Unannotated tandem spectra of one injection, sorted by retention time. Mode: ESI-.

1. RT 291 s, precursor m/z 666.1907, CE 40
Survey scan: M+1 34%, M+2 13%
<peaks>
63.884[25]
85.952[26]
119.010[26]
134.015[27]
134.025[100]
300.992[93]
</peaks>

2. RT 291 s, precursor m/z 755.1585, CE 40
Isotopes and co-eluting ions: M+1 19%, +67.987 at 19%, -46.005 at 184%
<peaks>
96.866[5]
125.992[7]
213.876[100]
301.003[24]
311.301[6]
490.251[6]
</peaks>

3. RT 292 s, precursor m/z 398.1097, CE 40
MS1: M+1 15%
<peaks>
59.013[25]
62.006[16]
71.013[16]
75.008[17]
87.008[25]
113.024[15]
146.026[16]
148.041[21]
174.058[30]
300.968[39]
301.010[48]
333.798[20]
338.202[17]
398.115[100]
</peaks>

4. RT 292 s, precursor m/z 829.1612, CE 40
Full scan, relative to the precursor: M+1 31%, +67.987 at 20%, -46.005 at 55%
<peaks>
62.415[15]
62.419[12]
97.244[15]
110.586[13]
212.012[12]
214.436[100]
214.462[82]
251.266[14]
300.992[56]
</peaks>

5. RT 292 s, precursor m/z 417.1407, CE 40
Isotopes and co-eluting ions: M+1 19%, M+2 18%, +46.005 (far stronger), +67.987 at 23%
<peaks>
59.013[100]
63.027[38]
71.013[50]
108.022[53]
109.029[53]
281.970[47]
300.980[58]
417.145[70]
</peaks>

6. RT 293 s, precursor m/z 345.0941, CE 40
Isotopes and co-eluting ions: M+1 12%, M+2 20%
<peaks>
66.928[2]
68.013[3]
93.034[5]
111.019[46]
137.024[5]
151.050[15]
213.030[3]
213.051[100]
213.874[39]
213.900[8]
243.065[3]
301.007[10]
345.094[46]
</peaks>

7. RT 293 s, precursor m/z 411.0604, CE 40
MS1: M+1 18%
<peaks>
59.013[10]
79.957[7]
95.952[8]
96.959[90]
137.061[6]
203.034[12]
215.013[11]
215.038[48]
241.006[19]
292.193[5]
300.978[16]
301.962[5]
317.140[7]
321.835[5]
411.060[100]
</peaks>

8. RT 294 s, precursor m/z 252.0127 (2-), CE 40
<peaks>
51.657[6]
62.397[11]
68.743[5]
92.750[6]
96.959[100]
101.227[6]
131.665[6]
153.020[21]
159.975[53]
168.044[22]
183.067[12]
215.465[64]
241.003[49]
292.352[6]
300.990[17]
450.615[6]
460.549[5]
</peaks>

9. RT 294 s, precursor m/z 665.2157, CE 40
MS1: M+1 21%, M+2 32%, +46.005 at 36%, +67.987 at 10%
<peaks>
126.144[8]
214.891[100]
297.274[9]
301.001[22]
</peaks>

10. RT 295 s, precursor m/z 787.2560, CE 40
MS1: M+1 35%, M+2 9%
<peaks>
81.038[17]
141.886[22]
249.754[20]
300.985[100]
747.886[22]
</peaks>

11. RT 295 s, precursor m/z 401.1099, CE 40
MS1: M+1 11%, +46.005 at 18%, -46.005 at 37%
<peaks>
59.013[18]
87.008[10]
162.175[10]
184.982[9]
193.051[18]
265.075[15]
267.073[18]
295.086[13]
295.305[12]
300.982[27]
398.347[11]
401.110[100]
</peaks>

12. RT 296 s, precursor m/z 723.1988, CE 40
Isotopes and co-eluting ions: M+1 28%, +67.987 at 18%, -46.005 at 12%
<peaks>
57.911[25]
67.987[22]
73.964[22]
85.973[23]
218.140[56]
218.166[100]
255.867[23]
261.852[26]
300.995[44]
327.103[22]
523.890[21]
</peaks>

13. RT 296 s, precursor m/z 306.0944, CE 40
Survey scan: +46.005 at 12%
<peaks>
60.012[30]
128.035[84]
143.047[100]
144.045[58]
160.009[60]
202.210[31]
254.083[30]
272.092[66]
300.975[58]
</peaks>

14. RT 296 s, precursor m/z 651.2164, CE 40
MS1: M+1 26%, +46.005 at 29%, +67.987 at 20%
<peaks>
134.037[42]
160.017[39]
175.041[36]
193.051[36]
301.005[100]
469.507[21]
651.219[32]
</peaks>

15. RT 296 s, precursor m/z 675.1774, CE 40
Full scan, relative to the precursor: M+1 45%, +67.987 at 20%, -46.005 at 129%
<peaks>
57.917[61]
98.090[55]
112.125[54]
300.970[92]
301.008[100]
527.421[73]
613.209[68]
</peaks>

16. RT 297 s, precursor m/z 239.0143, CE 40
<peaks>
94.994[19]
96.960[19]
102.956[100]
115.000[14]
135.006[54]
137.025[16]
154.995[19]
155.013[30]
167.035[28]
175.020[35]
219.010[21]
239.018[78]
</peaks>

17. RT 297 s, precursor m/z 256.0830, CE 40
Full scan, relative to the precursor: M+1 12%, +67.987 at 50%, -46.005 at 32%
<peaks>
82.028[9]
102.056[15]
138.162[10]
150.093[11]
188.094[27]
212.094[11]
214.874[18]
214.899[100]
218.104[10]
256.083[59]
</peaks>

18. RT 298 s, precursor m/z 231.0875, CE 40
<peaks>
116.996[23]
118.994[50]
127.000[25]
128.997[15]
136.986[15]
140.960[21]
142.995[20]
147.007[21]
154.992[16]
156.956[40]
163.002[24]
182.988[24]
184.950[100]
190.997[27]
210.984[21]
211.004[34]
215.974[25]
231.088[87]
</peaks>

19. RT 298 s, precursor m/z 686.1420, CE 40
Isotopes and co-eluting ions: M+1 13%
<peaks>
78.959[100]
300.946[38]
301.003[53]
303.828[34]
339.085[56]
349.048[37]
</peaks>

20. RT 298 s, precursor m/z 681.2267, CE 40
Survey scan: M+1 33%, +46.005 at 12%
<peaks>
56.968[19]
74.947[19]
89.977[18]
109.009[20]
276.161[24]
300.982[100]
</peaks>

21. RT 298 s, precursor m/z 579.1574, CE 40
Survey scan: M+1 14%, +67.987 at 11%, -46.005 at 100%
<peaks>
85.058[23]
167.036[64]
217.750[100]
228.147[20]
300.972[41]
301.009[31]
351.401[25]
417.111[57]
528.556[19]
579.155[95]
</peaks>

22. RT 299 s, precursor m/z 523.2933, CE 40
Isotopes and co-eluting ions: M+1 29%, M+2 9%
<peaks>
54.000[5]
134.027[10]
134.036[30]
135.045[8]
138.153[6]
145.030[8]
149.061[20]
162.057[9]
197.049[8]
257.083[6]
300.961[12]
301.004[32]
308.800[7]
332.950[6]
373.228[12]
494.288[7]
523.293[100]
</peaks>

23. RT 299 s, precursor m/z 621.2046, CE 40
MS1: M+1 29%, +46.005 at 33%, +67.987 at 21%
<peaks>
132.022[28]
134.038[100]
135.064[24]
158.979[34]
158.997[31]
160.018[82]
175.041[66]
193.052[95]
245.896[28]
300.990[59]
317.049[28]
621.214[68]
</peaks>

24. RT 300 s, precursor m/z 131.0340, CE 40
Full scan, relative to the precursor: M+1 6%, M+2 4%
<peaks>
62.429[100]
70.841[53]
78.573[55]
</peaks>

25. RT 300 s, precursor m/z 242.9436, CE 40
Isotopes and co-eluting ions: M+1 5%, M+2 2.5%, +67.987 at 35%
<peaks>
87.045[2]
92.995[2]
110.977[2]
111.897[2]
118.965[14]
128.996[9]
130.994[2]
131.035[3]
146.960[73]
174.955[100]
175.062[3]
197.045[2]
199.002[4]
</peaks>

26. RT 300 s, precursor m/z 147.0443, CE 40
<peaks>
62.399[38]
65.515[32]
69.604[33]
79.799[35]
86.194[32]
98.382[43]
118.966[100]
134.057[33]
147.045[54]
</peaks>

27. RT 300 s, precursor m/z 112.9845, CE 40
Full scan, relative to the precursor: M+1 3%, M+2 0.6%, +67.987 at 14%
<peaks>
55.611[53]
62.185[39]
62.474[100]
75.110[44]
79.264[40]
</peaks>

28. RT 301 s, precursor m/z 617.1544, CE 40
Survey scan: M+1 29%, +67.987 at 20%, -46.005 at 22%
<peaks>
90.004[17]
116.102[19]
217.853[100]
217.879[37]
301.001[39]
586.936[19]
</peaks>

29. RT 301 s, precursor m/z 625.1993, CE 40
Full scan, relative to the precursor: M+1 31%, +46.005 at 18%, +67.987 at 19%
<peaks>
59.013[96]
71.013[71]
89.024[50]
101.024[100]
125.024[69]
161.047[42]
165.944[36]
179.058[98]
221.069[44]
301.000[58]
309.868[46]
383.125[35]
398.103[33]
625.206[73]
</peaks>

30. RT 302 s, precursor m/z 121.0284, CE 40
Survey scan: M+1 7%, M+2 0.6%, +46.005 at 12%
<peaks>
50.154[7]
51.204[5]
53.392[5]
62.463[9]
76.786[5]
83.851[5]
85.971[5]
121.028[100]
</peaks>

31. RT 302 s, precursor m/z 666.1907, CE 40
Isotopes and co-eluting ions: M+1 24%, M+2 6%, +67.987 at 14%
<peaks>
108.994[6]
134.024[41]
162.020[8]
170.051[6]
213.865[100]
300.971[16]
301.012[11]
457.813[6]
</peaks>

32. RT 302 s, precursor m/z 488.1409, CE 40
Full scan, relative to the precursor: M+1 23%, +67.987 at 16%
<peaks>
86.924[6]
108.044[82]
118.029[27]
124.836[6]
134.025[8]
136.041[18]
162.020[16]
164.035[100]
300.971[13]
301.011[11]
433.049[6]
445.301[6]
488.141[93]
</peaks>

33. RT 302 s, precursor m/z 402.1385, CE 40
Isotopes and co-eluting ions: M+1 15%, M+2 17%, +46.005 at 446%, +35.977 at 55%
<peaks>
59.013[4]
71.013[5]
113.024[4]
138.016[51]
166.012[7]
182.081[12]
192.066[12]
240.085[88]
300.992[9]
402.139[100]
</peaks>

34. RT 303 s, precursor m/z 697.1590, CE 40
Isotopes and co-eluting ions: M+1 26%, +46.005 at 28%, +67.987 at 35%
<peaks>
54.001[13]
209.916[16]
216.952[100]
216.977[23]
217.273[15]
300.995[31]
687.877[18]
</peaks>

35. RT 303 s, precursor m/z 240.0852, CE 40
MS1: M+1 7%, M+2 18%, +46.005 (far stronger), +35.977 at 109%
<peaks>
71.050[9]
82.027[5]
88.040[4]
89.996[3]
103.920[3]
114.020[8]
116.035[4]
128.034[3]
138.016[100]
166.014[9]
180.068[3]
181.897[10]
182.082[12]
183.912[13]
192.064[11]
208.061[5]
210.077[8]
240.085[91]
</peaks>

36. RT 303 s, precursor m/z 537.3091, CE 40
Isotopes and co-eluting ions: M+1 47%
<peaks>
71.013[5]
109.944[5]
113.924[4]
117.035[5]
119.050[5]
119.917[4]
121.029[4]
143.909[5]
145.029[22]
176.072[5]
213.951[27]
213.977[44]
300.980[16]
323.103[9]
356.932[5]
366.139[4]
371.995[4]
537.308[100]
</peaks>

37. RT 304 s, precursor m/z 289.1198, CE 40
<peaks>
68.890[9]
110.024[12]
119.050[18]
122.855[11]
136.040[12]
138.056[16]
150.057[16]
153.017[93]
174.957[27]
180.991[16]
221.005[47]
227.084[20]
228.093[30]
259.111[17]
271.110[64]
289.124[100]
</peaks>

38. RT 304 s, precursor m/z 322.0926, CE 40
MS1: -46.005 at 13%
<peaks>
96.960[7]
134.047[13]
149.047[8]
159.034[6]
160.041[15]
229.112[7]
250.097[8]
254.067[6]
269.107[8]
271.325[5]
278.103[45]
296.117[16]
300.967[10]
301.009[16]
322.091[100]
</peaks>

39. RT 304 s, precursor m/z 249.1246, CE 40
<peaks>
112.985[65]
116.995[3]
118.995[5]
119.049[100]
128.035[2]
130.995[2]
139.002[3]
144.991[2]
145.011[3]
151.002[3]
154.974[2]
160.986[3]
164.998[5]
180.974[3]
180.993[3]
208.988[4]
228.995[5]
249.124[60]
</peaks>

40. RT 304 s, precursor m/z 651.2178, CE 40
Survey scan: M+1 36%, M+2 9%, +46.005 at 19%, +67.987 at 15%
<peaks>
134.037[31]
160.017[27]
164.035[14]
172.010[13]
175.041[19]
190.028[17]
193.052[20]
215.907[37]
215.933[100]
223.063[25]
287.053[14]
300.982[44]
390.870[14]
426.008[15]
554.358[17]
651.222[54]
</peaks>

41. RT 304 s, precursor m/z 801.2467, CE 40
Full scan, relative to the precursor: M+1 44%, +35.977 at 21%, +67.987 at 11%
<peaks>
63.894[47]
88.917[52]
134.037[71]
145.013[47]
160.017[79]
175.040[81]
210.072[47]
300.973[100]
301.009[89]
400.828[54]
549.278[53]
</peaks>

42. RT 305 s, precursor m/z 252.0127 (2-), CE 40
<peaks>
62.434[5]
79.957[6]
89.426[2]
96.959[100]
112.040[4]
153.019[21]
159.975[42]
160.478[2]
168.042[25]
183.065[9]
184.062[15]
206.043[11]
213.836[23]
213.862[11]
222.994[4]
241.002[41]
252.016[10]
301.005[6]
</peaks>

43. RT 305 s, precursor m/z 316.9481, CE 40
<peaks>
69.101[4]
71.013[5]
85.981[5]
92.939[5]
112.985[100]
120.997[8]
128.996[10]
149.002[5]
169.010[6]
180.974[11]
213.000[7]
214.997[5]
271.017[5]
300.976[14]
</peaks>

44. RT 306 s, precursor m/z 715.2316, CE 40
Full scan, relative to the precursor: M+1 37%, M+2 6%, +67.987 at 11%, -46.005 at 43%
<peaks>
50.921[19]
301.006[100]
533.469[23]
710.302[54]
</peaks>

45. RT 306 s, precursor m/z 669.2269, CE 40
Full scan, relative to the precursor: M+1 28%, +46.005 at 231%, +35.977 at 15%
<peaks>
59.013[9]
60.951[7]
122.147[8]
130.083[8]
214.756[15]
214.781[100]
216.162[8]
256.237[10]
300.970[17]
301.007[18]
353.430[10]
426.078[9]
447.319[9]
541.671[10]
</peaks>

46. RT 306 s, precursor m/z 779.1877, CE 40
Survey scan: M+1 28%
<peaks>
215.875[100]
272.091[10]
300.973[14]
301.007[17]
</peaks>

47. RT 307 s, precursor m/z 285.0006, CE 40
<peaks>
58.086[24]
58.995[40]
96.960[27]
101.007[88]
116.995[58]
132.991[36]
137.003[79]
148.115[22]
149.028[48]
152.998[42]
157.009[65]
160.987[50]
180.977[35]
180.994[100]
187.110[31]
217.112[92]
</peaks>

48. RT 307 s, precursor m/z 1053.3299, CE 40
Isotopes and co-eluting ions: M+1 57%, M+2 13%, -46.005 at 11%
<peaks>
73.019[20]
173.097[25]
243.823[19]
263.180[21]
288.802[25]
300.982[100]
301.044[25]
323.949[22]
1043.670[22]
</peaks>

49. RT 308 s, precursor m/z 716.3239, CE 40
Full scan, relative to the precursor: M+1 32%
<peaks>
59.013[64]
217.261[100]
300.980[76]
301.013[58]
318.915[54]
</peaks>

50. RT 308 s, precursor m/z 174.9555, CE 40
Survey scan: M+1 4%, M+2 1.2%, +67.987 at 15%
<peaks>
113.060[1]
118.965[31]
146.960[100]
154.994[1]
160.976[3]
174.955[16]
</peaks>

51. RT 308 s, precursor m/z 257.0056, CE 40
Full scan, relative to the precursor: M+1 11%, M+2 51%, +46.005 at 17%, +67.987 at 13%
<peaks>
78.999[16]
92.995[23]
104.995[23]
111.006[17]
125.002[22]
127.087[13]
128.997[39]
132.991[33]
142.993[23]
152.996[64]
173.005[40]
182.955[17]
189.077[15]
193.012[44]
210.951[24]
211.110[17]
213.018[30]
257.007[100]
</peaks>

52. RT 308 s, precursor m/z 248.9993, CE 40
<peaks>
71.013[3]
112.985[100]
113.024[6]
116.996[4]
118.995[7]
119.049[33]
128.036[6]
132.991[4]
144.991[6]
160.986[3]
164.998[8]
178.997[4]
180.993[4]
185.005[3]
208.988[4]
216.988[15]
228.991[8]
248.999[31]
</peaks>

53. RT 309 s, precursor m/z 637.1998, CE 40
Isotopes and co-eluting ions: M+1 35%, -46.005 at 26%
<peaks>
57.034[49]
71.013[36]
82.882[36]
125.024[41]
177.161[35]
300.969[97]
301.011[100]
493.157[79]
637.206[78]
</peaks>

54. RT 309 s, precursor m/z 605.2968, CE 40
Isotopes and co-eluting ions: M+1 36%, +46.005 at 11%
<peaks>
51.986[26]
79.912[25]
300.995[84]
425.342[29]
440.002[26]
449.938[30]
537.316[100]
603.048[28]
</peaks>

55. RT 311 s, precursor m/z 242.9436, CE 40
<peaks>
59.013[4]
68.995[4]
87.008[4]
113.061[4]
118.965[15]
119.049[18]
128.996[29]
130.992[4]
146.960[72]
163.039[24]
174.956[100]
175.003[5]
178.996[4]
182.991[4]
194.989[5]
199.001[11]
202.997[4]
222.985[6]
</peaks>

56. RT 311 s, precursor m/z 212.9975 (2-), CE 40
<peaks>
62.422[3]
93.034[3]
111.006[3]
116.996[7]
128.996[4]
129.016[4]
130.995[4]
144.990[22]
164.997[16]
167.033[4]
169.088[4]
172.987[13]
173.006[6]
192.993[28]
193.012[7]
212.998[100]
300.974[5]
301.014[4]
</peaks>

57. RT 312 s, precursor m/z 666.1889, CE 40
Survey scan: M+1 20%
<peaks>
65.935[23]
134.024[100]
162.020[25]
214.896[22]
261.298[25]
300.969[41]
301.014[43]
455.909[30]
</peaks>

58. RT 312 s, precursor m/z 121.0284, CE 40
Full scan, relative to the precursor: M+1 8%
<peaks>
51.694[4]
57.185[4]
62.373[7]
80.878[5]
121.028[100]
</peaks>

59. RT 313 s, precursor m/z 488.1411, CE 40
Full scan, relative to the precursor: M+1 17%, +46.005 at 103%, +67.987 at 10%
<peaks>
58.955[3]
108.044[69]
113.025[3]
118.029[20]
136.039[16]
164.035[100]
242.811[3]
261.045[4]
262.046[4]
300.981[7]
488.142[71]
</peaks>

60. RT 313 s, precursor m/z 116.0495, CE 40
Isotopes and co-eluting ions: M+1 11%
<peaks>
51.064[9]
55.027[7]
66.962[7]
116.050[100]
</peaks>

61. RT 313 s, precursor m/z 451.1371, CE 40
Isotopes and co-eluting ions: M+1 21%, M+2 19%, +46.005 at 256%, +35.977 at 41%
<peaks>
59.013[1]
85.029[1]
89.024[1]
129.057[4]
130.065[29]
135.045[2]
157.077[3]
161.025[2]
161.049[2]
207.027[1]
225.041[3]
225.064[100]
269.055[1]
300.997[3]
421.249[1]
451.140[33]
</peaks>

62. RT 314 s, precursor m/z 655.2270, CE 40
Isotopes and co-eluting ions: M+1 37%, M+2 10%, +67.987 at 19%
<peaks>
116.043[9]
116.051[31]
130.067[22]
142.067[11]
159.115[9]
203.082[67]
215.978[75]
225.064[100]
300.977[16]
301.011[11]
429.154[69]
451.136[73]
483.005[9]
</peaks>

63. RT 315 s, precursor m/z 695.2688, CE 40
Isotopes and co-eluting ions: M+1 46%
<peaks>
54.041[15]
88.894[16]
116.050[29]
203.082[100]
275.171[15]
300.970[28]
301.014[28]
469.101[26]
</peaks>

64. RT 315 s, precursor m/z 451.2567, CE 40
<peaks>
59.012[2]
98.060[2]
129.057[3]
130.065[25]
155.118[2]
157.077[4]
161.046[2]
217.218[2]
217.244[5]
225.064[100]
225.091[2]
227.151[3]
269.056[2]
300.995[2]
309.194[3]
339.205[2]
407.140[2]
421.245[6]
</peaks>

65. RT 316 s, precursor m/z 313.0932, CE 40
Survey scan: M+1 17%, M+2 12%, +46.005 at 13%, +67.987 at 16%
<peaks>
55.018[12]
57.034[9]
59.013[50]
71.013[87]
73.028[31]
83.013[14]
85.028[51]
87.008[11]
89.024[9]
99.009[15]
101.023[100]
113.023[44]
159.031[12]
161.045[80]
164.998[10]
225.080[10]
269.104[38]
313.094[98]
</peaks>

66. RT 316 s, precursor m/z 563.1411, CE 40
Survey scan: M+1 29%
<peaks>
117.034[2]
282.054[2]
283.063[2]
295.061[2]
296.070[2]
297.077[9]
311.057[2]
323.057[2]
325.073[4]
328.060[2]
353.067[23]
365.066[3]
383.078[16]
395.079[2]
413.089[2]
443.099[4]
473.109[4]
563.141[100]
</peaks>

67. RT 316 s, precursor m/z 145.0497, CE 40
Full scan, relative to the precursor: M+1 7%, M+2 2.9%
<peaks>
53.092[55]
53.316[52]
59.317[59]
62.424[100]
78.567[59]
99.081[56]
</peaks>

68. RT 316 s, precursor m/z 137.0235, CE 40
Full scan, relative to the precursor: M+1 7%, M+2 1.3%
<peaks>
65.059[17]
67.932[19]
77.077[18]
79.036[20]
91.097[17]
118.843[20]
137.023[100]
</peaks>

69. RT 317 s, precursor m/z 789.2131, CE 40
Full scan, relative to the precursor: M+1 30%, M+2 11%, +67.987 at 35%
<peaks>
120.851[15]
146.869[14]
217.942[100]
251.882[19]
300.979[26]
301.011[23]
302.924[18]
563.153[45]
</peaks>

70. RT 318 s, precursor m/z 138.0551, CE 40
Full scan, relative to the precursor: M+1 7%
<peaks>
50.440[61]
51.749[63]
52.592[75]
56.766[65]
59.086[65]
62.399[100]
73.404[72]
82.500[73]
85.562[64]
89.535[68]
138.056[82]
</peaks>

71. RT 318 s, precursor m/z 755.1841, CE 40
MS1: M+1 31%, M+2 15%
<peaks>
96.122[25]
111.890[23]
300.962[29]
300.997[100]
425.092[34]
545.139[35]
584.881[25]
</peaks>

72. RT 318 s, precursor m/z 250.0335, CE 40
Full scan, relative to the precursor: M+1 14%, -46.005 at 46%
<peaks>
112.986[1]
123.032[16]
136.041[2]
138.055[100]
162.033[2]
163.037[2]
178.060[2]
182.046[1]
204.027[10]
206.043[5]
215.757[2]
222.028[1]
</peaks>

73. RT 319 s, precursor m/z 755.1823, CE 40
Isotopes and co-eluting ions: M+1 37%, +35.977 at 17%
<peaks>
171.007[42]
238.859[47]
300.972[100]
301.020[79]
341.299[43]
372.661[40]
383.869[42]
425.093[52]
545.138[87]
629.985[46]
</peaks>

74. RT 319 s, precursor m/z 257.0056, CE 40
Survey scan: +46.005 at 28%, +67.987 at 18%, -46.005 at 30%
<peaks>
79.000[21]
91.000[22]
92.994[30]
102.999[28]
104.995[30]
111.007[16]
125.003[21]
128.996[40]
132.990[34]
142.993[20]
152.996[54]
173.003[40]
188.999[15]
193.009[65]
213.016[26]
216.994[17]
237.000[27]
257.006[100]
</peaks>

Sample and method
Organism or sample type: Triticum aestivum
Acquired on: Thermo Q Exactive HF-X Orbitrap
Run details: material: grain; strain: Zhengmai 7698; extract: 80% methanol; method: negative polarity, C18; cultivar: ZM7698; sample source: wheat grains
Project: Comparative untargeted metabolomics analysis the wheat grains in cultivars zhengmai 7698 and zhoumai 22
